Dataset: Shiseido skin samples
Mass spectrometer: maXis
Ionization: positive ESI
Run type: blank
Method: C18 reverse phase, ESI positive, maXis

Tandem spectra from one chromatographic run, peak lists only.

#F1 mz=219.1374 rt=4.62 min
121.0632 / 0.17, 164.9752 / 0.07, 173.1279 / 0.12, 184.1066 / 0.09, 185.1146 / 0.15, 188.9259 / 0.14, 192.0585 / 0.11, 201.0862 / 0.08, 209.0334 / 0.13, 219.1371 / 1.00

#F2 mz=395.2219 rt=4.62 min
163.0394 / 0.13, 177.1127 / 0.11, 234.1569 / 0.10, 270.8788 / 0.11, 319.3092 / 0.13, 340.8690 / 0.12, 347.1696 / 0.11, 377.3243 / 0.11, 393.3031 / 0.12, 395.2242 / 1.00

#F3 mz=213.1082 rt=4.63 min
109.0989 / 0.08, 125.1334 / 0.19, 134.9387 / 0.15, 153.1086 / 0.15, 172.9580 / 0.03, 175.9626 / 0.10, 189.7832 / 0.03, 193.0410 / 0.06, 196.1443 / 0.06, 213.1110 / 1.00

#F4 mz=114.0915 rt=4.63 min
75.0436 / 0.15, 114.0923 / 1.00

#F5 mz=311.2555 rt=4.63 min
83.0488 / 0.13, 85.1018 / 0.14, 101.0625 / 0.11, 165.0250 / 0.14, 213.1616 / 0.17, 234.1745 / 0.11, 249.1799 / 0.14, 277.2244 / 0.15, 309.1988 / 0.21, 311.2590 / 1.00

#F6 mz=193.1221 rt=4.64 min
109.0650 / 0.09, 114.0909 / 0.08, 173.9744 / 0.08, 174.9696 / 0.11, 176.9801 / 0.08, 193.1212 / 1.00

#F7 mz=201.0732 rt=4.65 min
182.9739 / 0.28, 183.0151 / 0.25, 183.9812 / 0.16, 185.1526 / 0.28, 201.0725 / 1.00

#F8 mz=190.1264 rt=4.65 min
101.0639 / 0.25, 133.1029 / 0.24, 154.9588 / 0.12, 155.0336 / 0.05, 170.9664 / 0.29, 173.0095 / 0.13, 187.9476 / 0.04, 190.1251 / 1.00

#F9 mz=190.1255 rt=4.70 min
99.0826 / 0.12, 162.0105 / 0.16, 167.0315 / 0.04, 173.0192 / 0.16, 175.0865 / 0.15, 190.1238 / 1.00

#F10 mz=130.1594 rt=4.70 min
94.9397 / 0.11, 130.1591 / 1.00

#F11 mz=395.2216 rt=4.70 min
101.0576 / 0.15, 157.0889 / 0.08, 159.0553 / 0.09, 195.1517 / 0.13, 217.0976 / 0.07, 321.1219 / 0.12, 324.2456 / 0.08, 353.1156 / 0.07, 378.2981 / 0.08, 395.2244 / 1.00

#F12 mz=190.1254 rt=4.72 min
101.0589 / 0.07, 129.0509 / 0.09, 149.0079 / 0.11, 149.9415 / 0.13, 172.0815 / 0.12, 190.1249 / 1.00
